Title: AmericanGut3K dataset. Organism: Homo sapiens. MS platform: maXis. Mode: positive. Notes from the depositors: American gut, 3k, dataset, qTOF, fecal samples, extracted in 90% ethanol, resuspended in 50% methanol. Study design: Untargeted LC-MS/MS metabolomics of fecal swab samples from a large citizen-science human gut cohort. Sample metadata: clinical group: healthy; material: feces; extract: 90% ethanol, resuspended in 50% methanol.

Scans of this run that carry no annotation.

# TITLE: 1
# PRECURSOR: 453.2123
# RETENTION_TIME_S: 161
393.2126/8
451.2154/100
453.2122/10

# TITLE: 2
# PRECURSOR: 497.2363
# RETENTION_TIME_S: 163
407.1872/3
495.2419/65
497.2369/100

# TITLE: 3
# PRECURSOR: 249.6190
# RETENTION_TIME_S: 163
145.0191/19
161.0641/26
163.0290/18
174.0727/13
183.0775/18
189.0473/21
205.0913/31
207.0520/37
227.1031/100
233.0676/20

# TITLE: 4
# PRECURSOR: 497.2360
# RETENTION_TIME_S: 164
437.2351/5
495.2392/96
497.2357/100

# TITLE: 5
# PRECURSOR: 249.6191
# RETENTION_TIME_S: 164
139.0516/26
145.0174/23
161.0656/38
163.0270/22
174.0726/18
189.0414/26
196.0857/23
205.0926/31
207.0558/30
227.1069/100

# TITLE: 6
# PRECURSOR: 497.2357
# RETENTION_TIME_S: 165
437.2377/11
495.2411/100
497.2368/25

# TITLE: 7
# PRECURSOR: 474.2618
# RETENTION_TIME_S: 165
89.0599/39
133.0858/42
177.1120/19
221.1390/6
459.2801/100
460.2836/16

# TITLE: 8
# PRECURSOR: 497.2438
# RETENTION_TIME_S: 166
437.2368/13
495.2412/100
497.2408/7

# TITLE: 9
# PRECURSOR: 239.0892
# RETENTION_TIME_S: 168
117.0713/16
121.0666/11
134.9425/10
145.0640/8
156.0426/11
195.1237/8
215.9003/8
215.9865/8
221.0903/12
239.0885/100

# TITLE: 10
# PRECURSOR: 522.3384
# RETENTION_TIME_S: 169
89.0599/52
133.0857/54
177.1118/23
221.1377/7
265.1655/5
503.3059/100
504.3100/23
505.3119/6
520.3331/98
522.3395/7

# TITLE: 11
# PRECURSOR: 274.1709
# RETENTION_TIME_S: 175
89.0623/100
98.9646/25
102.0748/29
124.0846/43
133.0861/92
155.1019/27
221.1463/28
223.0360/33
225.9306/32
274.1714/42

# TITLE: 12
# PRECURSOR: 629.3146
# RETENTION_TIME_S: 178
109.0642/3
265.0124/2
325.0719/2
488.0251/2
583.2328/2
585.2975/2
627.3232/46
629.3154/100

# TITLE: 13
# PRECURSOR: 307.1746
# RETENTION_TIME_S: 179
89.0606/100
133.0859/40
144.0782/69
166.0901/53
167.0887/19
177.1114/47
188.1013/25
189.1107/16
275.0487/16
305.2426/22

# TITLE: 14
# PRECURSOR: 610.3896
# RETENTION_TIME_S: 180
89.0602/28
133.0858/37
177.1122/11
591.3590/43
592.3610/12
608.3853/100
610.3873/6

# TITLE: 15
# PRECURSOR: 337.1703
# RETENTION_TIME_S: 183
89.0606/19
133.0862/15
144.0780/7
166.0902/7
177.1141/6
207.0531/5
210.1161/9
315.1565/10
329.6899/7
337.1703/100

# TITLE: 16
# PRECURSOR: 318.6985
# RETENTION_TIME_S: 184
89.0605/93
90.0622/9
102.0674/27
124.0809/25
133.0857/100
146.0930/12
155.0995/17
177.1105/36
199.1270/10
221.1405/18

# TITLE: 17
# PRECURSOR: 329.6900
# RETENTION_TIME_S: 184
89.0617/100
122.0670/19
133.0865/75
144.0780/85
166.0903/56
167.0936/27
177.1109/60
188.1065/71
210.1130/34
221.1375/19

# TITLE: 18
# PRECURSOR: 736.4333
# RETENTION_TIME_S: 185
133.0855/26
436.9584/8
590.5317/9
654.4736/7
655.3831/7
656.2025/8
699.2034/8
719.3230/11
719.4156/9
736.4310/100

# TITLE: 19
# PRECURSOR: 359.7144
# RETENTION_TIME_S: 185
89.0605/99
133.0853/100
144.0773/56
166.0895/38
177.1125/32
188.1007/34
207.0531/17
210.1168/25
254.1467/33
351.2007/37

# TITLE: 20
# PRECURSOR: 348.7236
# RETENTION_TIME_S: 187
89.0597/100
133.0858/54
144.0785/15
146.0935/9
155.1011/19
166.0887/17
177.1109/44
188.1006/9
199.1267/15
221.1377/14

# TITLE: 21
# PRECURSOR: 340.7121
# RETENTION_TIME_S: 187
80.0562/21
89.0600/94
90.0617/8
102.0681/29
133.0856/100
146.0937/10
155.0992/19
177.1129/61
199.1236/10
221.1360/11

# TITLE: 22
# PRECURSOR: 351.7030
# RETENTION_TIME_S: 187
89.0603/100
133.0868/63
144.0775/49
166.0911/50
167.0943/9
177.1109/29
188.1056/17
210.1172/19
221.1393/18
232.1312/24

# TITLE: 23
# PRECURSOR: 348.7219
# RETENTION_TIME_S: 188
89.0606/84
90.0634/9
133.0853/100
155.0984/20
166.0875/22
177.1122/59
199.1250/15
221.1358/11
243.1503/10
340.2107/23

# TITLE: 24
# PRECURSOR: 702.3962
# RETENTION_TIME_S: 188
89.0581/2
133.0884/1
347.0468/1
383.2077/1
615.7629/2
636.9949/1
698.4470/1
699.3839/2
699.4424/3
702.3955/100

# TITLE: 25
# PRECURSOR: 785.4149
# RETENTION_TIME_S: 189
87.0428/7
169.1245/7
175.0960/8
188.1021/10
379.0196/9
449.8616/10
593.1711/10
764.4333/10
782.4406/10
785.4133/100

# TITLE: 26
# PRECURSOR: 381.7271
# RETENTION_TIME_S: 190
89.0596/100
133.0854/80
144.0777/39
166.0894/54
177.1115/34
188.1020/45
210.1182/33
362.7216/25
373.2124/52
373.7187/25

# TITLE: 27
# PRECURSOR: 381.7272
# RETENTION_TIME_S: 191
89.0598/100
133.0871/76
144.0767/23
166.0905/45
177.1102/47
188.1015/38
210.1152/26
254.1439/17
276.1534/21
373.2161/21

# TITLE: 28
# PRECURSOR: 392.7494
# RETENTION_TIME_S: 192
89.0594/100
133.0849/76
155.1016/13
177.1119/29
199.1241/20
221.1388/20
243.1532/10
305.1561/8
384.2344/15
391.1955/23

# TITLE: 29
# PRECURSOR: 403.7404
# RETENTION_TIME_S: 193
89.0606/100
133.0856/70
144.0777/27
166.0902/29
177.1113/44
188.1021/18
210.1170/14
232.1269/17
395.2287/49
395.7301/13

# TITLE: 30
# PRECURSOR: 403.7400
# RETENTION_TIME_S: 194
89.0599/100
133.0868/48
144.0773/21
166.0907/32
177.1125/19
188.1029/30
210.1172/24
384.2396/17
395.2299/50
395.7278/20

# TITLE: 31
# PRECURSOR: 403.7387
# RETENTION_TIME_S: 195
89.0604/100
103.0371/26
133.0852/96
177.1102/40
188.1026/46
199.1241/26
232.1302/28
254.1441/27
384.2349/26
395.2223/49

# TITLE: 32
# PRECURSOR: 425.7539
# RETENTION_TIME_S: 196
89.0600/100
133.0855/73
144.0777/17
166.0905/43
177.1123/33
188.1045/31
210.1190/23
232.1307/26
417.2430/67
417.7419/31

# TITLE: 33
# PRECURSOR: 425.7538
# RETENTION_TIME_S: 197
89.0598/100
133.0854/79
166.0882/51
177.1119/40
188.1052/26
210.1185/28
221.1381/17
232.1338/31
254.1420/17
417.2440/68

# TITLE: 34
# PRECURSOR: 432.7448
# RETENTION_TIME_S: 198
89.0594/74
103.0369/48
133.0901/100
147.0661/35
155.0781/33
188.1106/33
195.0941/55
327.1668/34
424.2307/100
424.7289/35

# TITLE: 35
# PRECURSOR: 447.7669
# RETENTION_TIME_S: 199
89.0594/100
133.0872/76
144.0778/38
166.0902/44
177.1108/32
188.1057/42
210.1162/23
232.1278/28
439.2534/59
439.7516/27

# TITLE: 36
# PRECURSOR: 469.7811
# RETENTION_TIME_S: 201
89.0595/62
133.0870/100
144.0795/26
166.0881/25
210.1164/34
221.1358/32
232.1317/37
450.7843/25
461.2655/65
461.7578/25

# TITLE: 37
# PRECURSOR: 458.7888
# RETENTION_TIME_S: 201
89.0598/100
90.0614/13
133.0856/100
166.0872/11
175.0954/32
177.1126/37
188.1012/12
199.1286/29
221.1377/51
457.2313/73

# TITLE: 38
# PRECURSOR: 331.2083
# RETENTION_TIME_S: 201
131.0001/3
171.0691/3
199.0288/3
201.9277/4
283.1050/4
292.1349/3
300.2899/4
304.1188/3
329.1961/12
331.2101/100

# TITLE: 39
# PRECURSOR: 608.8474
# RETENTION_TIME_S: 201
87.0450/46
89.0619/100
133.0867/72
481.2649/35
549.1708/32
586.2944/33
597.8608/58
600.3387/89
600.8367/75
601.3333/36

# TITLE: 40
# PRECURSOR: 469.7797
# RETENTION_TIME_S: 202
89.0604/97
133.0845/100
144.0768/22
166.0914/36
177.1113/34
210.1178/32
232.1301/35
450.2830/21
461.2658/60
461.7657/41

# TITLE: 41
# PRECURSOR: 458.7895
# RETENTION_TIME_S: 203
89.0597/100
103.0407/18
124.0789/23
133.0870/93
177.1134/53
199.1242/19
221.1397/21
232.1278/22
265.1555/14
353.2264/17

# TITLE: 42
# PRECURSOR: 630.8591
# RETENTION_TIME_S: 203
89.0596/80
95.0513/35
133.0871/56
251.0804/29
611.3498/33
619.8726/41
620.8756/28
622.3577/100
622.8508/43
623.3535/95

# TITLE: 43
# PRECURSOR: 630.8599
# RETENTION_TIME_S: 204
89.0607/25
133.0874/85
284.1647/22
349.1731/29
611.8589/34
619.8679/49
622.3403/87
622.8531/100
623.3527/27
628.2072/23

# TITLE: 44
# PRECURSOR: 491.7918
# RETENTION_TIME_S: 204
89.0601/59
133.0852/100
177.1117/41
188.1033/24
210.1157/22
221.1416/22
232.1307/35
480.8021/29
483.2823/64
483.7841/32

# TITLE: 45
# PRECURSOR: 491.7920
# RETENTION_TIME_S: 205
89.0589/94
133.0878/100
166.0885/43
175.0978/16
177.1112/26
188.1042/32
232.1248/23
305.0031/15
483.2853/36
483.7841/36

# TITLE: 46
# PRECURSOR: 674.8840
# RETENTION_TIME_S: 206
89.0608/86
133.0840/50
155.0727/27
393.2059/40
655.8888/25
663.8931/31
666.3680/49
666.8581/42
672.4078/29
674.8829/100

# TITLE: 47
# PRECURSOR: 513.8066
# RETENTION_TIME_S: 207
89.0592/71
102.0671/30
133.0853/100
177.1127/50
188.1036/33
210.1188/49
505.2912/68
505.7967/60
506.2924/29
513.8012/50

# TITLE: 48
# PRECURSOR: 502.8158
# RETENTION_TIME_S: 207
87.0450/30
89.0608/100
124.0816/21
133.0868/69
166.0895/15
177.1143/45
199.1247/18
221.1387/35
243.1527/16
501.2795/28

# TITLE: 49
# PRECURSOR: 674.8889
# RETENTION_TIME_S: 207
89.0613/41
133.0858/87
177.1109/58
261.1333/33
349.1798/46
525.2950/32
663.9011/55
664.3979/100
666.3699/95
666.8765/88

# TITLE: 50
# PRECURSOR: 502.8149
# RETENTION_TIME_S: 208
89.0593/100
131.0696/21
133.0868/88
144.0786/15
155.0994/15
177.1132/80
210.1168/19
221.1389/30
494.8029/29
501.2628/18

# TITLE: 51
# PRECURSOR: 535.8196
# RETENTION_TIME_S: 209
89.0599/100
133.0856/62
166.0905/45
177.1134/74
188.1012/30
210.1189/37
524.8270/39
527.3038/61
527.8135/37
535.8208/87

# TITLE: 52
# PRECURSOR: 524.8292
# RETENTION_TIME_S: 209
89.0607/100
133.0848/81
177.1136/59
188.1041/31
221.1382/31
232.1331/19
243.1543/17
265.1652/18
516.3162/16
523.2725/32

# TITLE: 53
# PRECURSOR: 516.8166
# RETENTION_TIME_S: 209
89.0610/100
102.0660/9
131.0690/8
133.0857/85
146.0962/9
177.1121/80
188.0936/9
190.1227/12
199.1274/26
221.1404/15

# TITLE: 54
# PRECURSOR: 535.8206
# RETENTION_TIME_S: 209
89.0609/100
133.0842/43
177.1128/42
180.1037/28
188.1047/41
232.1329/45
524.8334/31
527.3065/35
527.8118/79
535.8185/46

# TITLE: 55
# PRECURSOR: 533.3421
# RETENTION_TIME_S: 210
89.0581/72
133.0852/100
177.1154/41
188.1019/22
221.1381/39
254.1379/25
524.8342/30
527.3028/40
527.8268/25
531.3011/24

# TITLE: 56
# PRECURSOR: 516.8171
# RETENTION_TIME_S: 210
87.0451/29
89.0598/77
124.0785/16
133.0883/100
155.0981/25
166.0891/14
177.1163/47
199.1279/21
265.1633/23
309.1953/12

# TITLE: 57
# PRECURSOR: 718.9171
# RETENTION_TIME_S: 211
89.0610/28
133.0861/100
177.1128/55
305.1642/21
437.2333/21
708.9213/31
710.4104/53
716.4362/37
716.9465/20
718.9078/55

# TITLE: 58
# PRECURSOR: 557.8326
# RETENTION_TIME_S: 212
89.0606/62
133.0865/100
177.1106/58
254.1386/26
546.8430/40
547.3446/36
549.3176/70
549.8239/43
555.3598/30
557.8275/55

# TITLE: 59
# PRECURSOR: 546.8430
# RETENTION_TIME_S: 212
89.0602/100
90.0626/25
102.0692/17
133.0849/79
177.1107/28
221.1368/26
232.1309/13
239.1559/13
243.1539/12
545.2927/26

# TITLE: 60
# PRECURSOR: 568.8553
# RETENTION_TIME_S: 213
89.0606/56
133.0869/100
144.0773/20
166.0893/16
177.1085/35
199.1224/13
221.1352/17
232.1277/13
560.8367/15
567.2955/52

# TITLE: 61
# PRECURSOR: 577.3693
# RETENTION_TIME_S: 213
89.0612/76
133.0853/71
177.1100/50
221.1347/23
568.8505/100
569.3548/52
569.8490/22
571.3280/55
571.8332/33
577.3740/71

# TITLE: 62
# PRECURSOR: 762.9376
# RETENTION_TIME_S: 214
89.0616/66
133.0880/38
177.1125/53
393.2183/27
751.9490/25
752.4494/21
754.4338/21
754.9338/44
760.4523/39
762.9395/100

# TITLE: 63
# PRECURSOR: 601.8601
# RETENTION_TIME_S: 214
89.0596/44
133.0854/61
177.1127/54
276.1549/15
590.8679/32
591.3697/55
593.3427/43
593.8482/37
599.3851/37
601.8542/100

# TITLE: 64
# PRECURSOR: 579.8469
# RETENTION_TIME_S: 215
89.0595/100
124.0825/23
133.0853/84
155.0985/49
177.1130/45
199.1208/22
221.1385/37
265.1639/26
571.3354/23
579.8417/41

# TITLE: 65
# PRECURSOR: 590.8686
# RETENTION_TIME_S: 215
89.0617/91
117.0887/23
133.0877/100
177.1109/40
187.0992/17
199.1250/19
232.1328/32
582.3506/15
582.8538/18
589.3102/38

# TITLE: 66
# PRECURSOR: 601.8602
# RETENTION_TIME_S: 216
89.0603/94
133.0849/100
177.1125/39
221.1380/35
265.1673/24
590.8680/22
593.3384/29
593.8602/35
599.3793/26
601.8585/83

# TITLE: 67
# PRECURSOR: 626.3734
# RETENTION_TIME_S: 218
89.0607/14
133.0857/30
155.0991/12
177.1135/11
541.0119/13
615.8831/7
623.0326/100
623.8730/18
624.0322/40
624.3693/7

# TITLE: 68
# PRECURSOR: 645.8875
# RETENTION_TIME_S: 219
89.0606/98
133.0858/93
177.1138/52
634.8867/41
635.3965/37
637.3754/62
638.3780/36
643.9190/40
644.0084/66
645.8786/100

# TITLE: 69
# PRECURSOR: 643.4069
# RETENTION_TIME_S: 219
89.0600/26
133.0848/100
155.0971/18
177.1138/30
309.1919/20
634.8956/68
635.4055/31
635.8965/29
637.3649/34
643.4129/73

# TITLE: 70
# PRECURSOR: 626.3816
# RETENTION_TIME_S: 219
89.0599/11
133.0874/11
177.1082/8
221.1389/11
243.9398/6
344.1725/7
541.0073/12
622.0307/7
623.0325/100
624.0363/31

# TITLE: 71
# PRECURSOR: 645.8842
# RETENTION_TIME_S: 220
89.0617/82
133.0885/100
177.1086/32
221.1379/41
265.1649/30
635.3929/39
637.3735/40
643.4045/39
643.9084/38
645.8826/58

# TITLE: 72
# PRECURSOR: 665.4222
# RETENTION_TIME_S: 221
89.0617/63
177.1100/54
545.1915/28
567.3034/28
622.0187/39
656.9098/49
657.4117/63
657.9081/31
659.8777/28
665.4168/100

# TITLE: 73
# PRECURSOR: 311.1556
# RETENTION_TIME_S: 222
116.0479/25
124.0782/16
180.1051/21
193.0726/14
209.1029/13
227.0714/21
234.0715/15
262.1040/68
309.1345/24
311.1582/100

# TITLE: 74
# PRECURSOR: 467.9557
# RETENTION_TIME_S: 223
89.0605/95
133.0857/100
144.0753/23
155.1011/32
177.1115/42
199.1261/26
215.1282/85
221.1234/20
221.1366/27
435.2583/21

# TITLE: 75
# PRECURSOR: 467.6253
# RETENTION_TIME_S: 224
89.0614/66
102.0682/29
124.0803/23
133.0858/93
134.0906/20
177.1117/29
188.1028/20
215.1257/100
221.1389/29
345.1462/31

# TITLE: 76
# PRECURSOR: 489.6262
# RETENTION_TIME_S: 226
80.0537/14
89.0602/49
124.0817/27
133.0856/100
146.0930/13
155.0976/14
177.1120/77
188.0984/16
219.1169/15
293.1838/15

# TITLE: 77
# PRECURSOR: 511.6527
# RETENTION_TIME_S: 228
89.0625/23
102.0691/35
133.0867/57
155.1017/17
166.0891/12
177.1140/23
215.1278/100
232.1310/16
303.1791/25
479.2873/28

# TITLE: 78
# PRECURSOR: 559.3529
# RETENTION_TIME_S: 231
89.0593/18
133.0835/12
177.1105/24
215.1278/100
221.1371/13
232.1297/16
259.1571/17
524.3175/11
541.3187/28
557.3133/16

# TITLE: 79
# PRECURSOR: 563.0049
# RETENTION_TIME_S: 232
87.0465/47
89.0592/85
122.0568/48
133.0844/69
144.0781/54
166.0906/100
221.1410/51
243.1508/78
309.1780/46
561.3090/38

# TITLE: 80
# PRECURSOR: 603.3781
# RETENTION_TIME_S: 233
89.0607/19
133.0830/18
197.1155/16
215.1291/100
216.1311/13
259.1548/28
303.1789/17
567.3335/17
585.3501/19
603.3829/32

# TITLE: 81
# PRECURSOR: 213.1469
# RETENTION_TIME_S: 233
125.0362/9
174.0087/6
177.0045/11
177.1117/14
181.0633/10
196.1228/13
203.0097/15
208.9747/6
213.1452/100

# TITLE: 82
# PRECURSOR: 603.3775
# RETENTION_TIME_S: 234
89.0620/26
215.1271/100
216.1303/22
259.1563/26
347.2041/18
567.3381/25
568.3472/18
585.3463/21
586.3502/17
603.3799/50

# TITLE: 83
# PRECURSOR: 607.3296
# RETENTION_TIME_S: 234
133.0851/10
152.1024/8
177.1131/17
197.1191/9
239.0895/8
301.1571/11
339.2219/7
604.4000/9
605.2901/8
607.3265/100

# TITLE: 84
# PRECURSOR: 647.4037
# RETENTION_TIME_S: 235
89.0597/13
125.0978/10
133.0867/12
215.1278/100
216.1305/10
303.1775/19
611.3666/14
629.3754/11
644.0079/8
647.4023/26

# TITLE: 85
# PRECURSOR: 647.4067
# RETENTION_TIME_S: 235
177.1149/7
215.1281/100
216.1330/17
259.1517/10
260.1569/6
303.1841/21
329.2114/7
611.3730/11
629.3732/16
647.4046/30

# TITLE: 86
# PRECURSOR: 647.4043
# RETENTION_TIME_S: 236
89.0576/14
133.0878/9
177.1095/10
215.1280/100
216.1279/15
259.1560/23
303.1840/16
611.3726/12
629.3792/20
647.4081/13

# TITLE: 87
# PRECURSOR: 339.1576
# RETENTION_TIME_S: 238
123.0775/9
162.8350/11
175.1144/8
194.1118/8
214.0780/8
277.2298/9
292.1255/9
300.0609/9
326.0237/9
339.1589/100

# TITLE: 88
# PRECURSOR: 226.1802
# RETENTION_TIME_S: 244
83.0872/11
97.1036/11
163.1503/15
179.0620/11
180.0675/11
180.1729/24
190.1476/11
191.1483/12
208.1595/13
226.1814/100

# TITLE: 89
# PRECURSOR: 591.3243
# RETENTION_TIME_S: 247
89.0595/8
102.0672/11
133.0851/14
177.1128/12
199.1360/7
299.1396/35
466.2319/50
467.2363/13
589.2978/11
591.3266/100

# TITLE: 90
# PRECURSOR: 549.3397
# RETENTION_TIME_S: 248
79.0207/18
199.1352/21
255.1882/14
299.1800/39
300.1838/40
301.1870/35
469.2367/17
518.3762/15
547.2977/27
549.3395/100

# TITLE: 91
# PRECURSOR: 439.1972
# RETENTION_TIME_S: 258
105.0765/16
108.0451/12
143.1103/11
199.1390/11
231.0656/11
287.1119/12
319.1503/25
379.1651/21
386.9994/15
439.1966/100

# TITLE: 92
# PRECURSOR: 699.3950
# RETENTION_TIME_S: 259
150.0870/11
192.1030/25
264.1292/12
275.1688/13
282.1324/25
347.1991/14
389.2077/11
407.2169/100
408.2126/24
679.3787/11

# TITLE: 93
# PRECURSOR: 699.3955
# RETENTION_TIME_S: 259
174.0919/11
264.1230/21
282.1357/50
379.2220/25
389.2068/19
407.2166/100
408.2373/26
634.8952/11
644.0028/12
681.3779/17

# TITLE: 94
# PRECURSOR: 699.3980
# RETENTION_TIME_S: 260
192.1039/16
202.8523/22
210.1092/14
264.1176/17
280.1151/13
282.1421/24
389.2124/14
407.2201/100
408.2255/52
632.7701/13

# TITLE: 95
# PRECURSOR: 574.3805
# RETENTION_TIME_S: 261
89.0627/8
143.1064/91
144.1104/17
251.1269/6
331.2299/6
353.2218/6
557.3553/33
558.3890/6
571.2952/6
574.3836/100

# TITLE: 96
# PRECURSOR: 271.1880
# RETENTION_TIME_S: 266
103.0760/7
133.0995/7
168.0996/7
193.1020/5
194.0008/7
222.9232/7
240.8642/6
260.0681/8
262.9088/4
271.1884/100

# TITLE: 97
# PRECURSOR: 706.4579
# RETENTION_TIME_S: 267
143.1084/21
144.1091/14
328.1335/9
545.8459/9
560.2431/11
644.0106/15
653.3489/9
689.4328/30
702.3431/10
706.4631/100

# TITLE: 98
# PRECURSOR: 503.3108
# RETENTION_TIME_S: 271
171.1228/64
177.0225/68
218.1566/100
233.1635/73
244.0961/93
257.1776/64
341.1783/64
369.7516/64
465.2827/73
485.1629/68

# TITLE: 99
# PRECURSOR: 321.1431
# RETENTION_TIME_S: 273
131.0843/7
133.9968/7
145.0639/8
168.9996/7
181.1069/8
220.0585/9
235.0945/8
283.2996/11
305.2123/8
321.1472/100

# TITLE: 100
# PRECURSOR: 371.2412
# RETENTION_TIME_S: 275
99.0799/12
121.0654/10
205.0911/11
260.9607/10
296.9414/11
313.9460/13
339.0042/10
347.0689/11
369.1880/13
371.2424/100
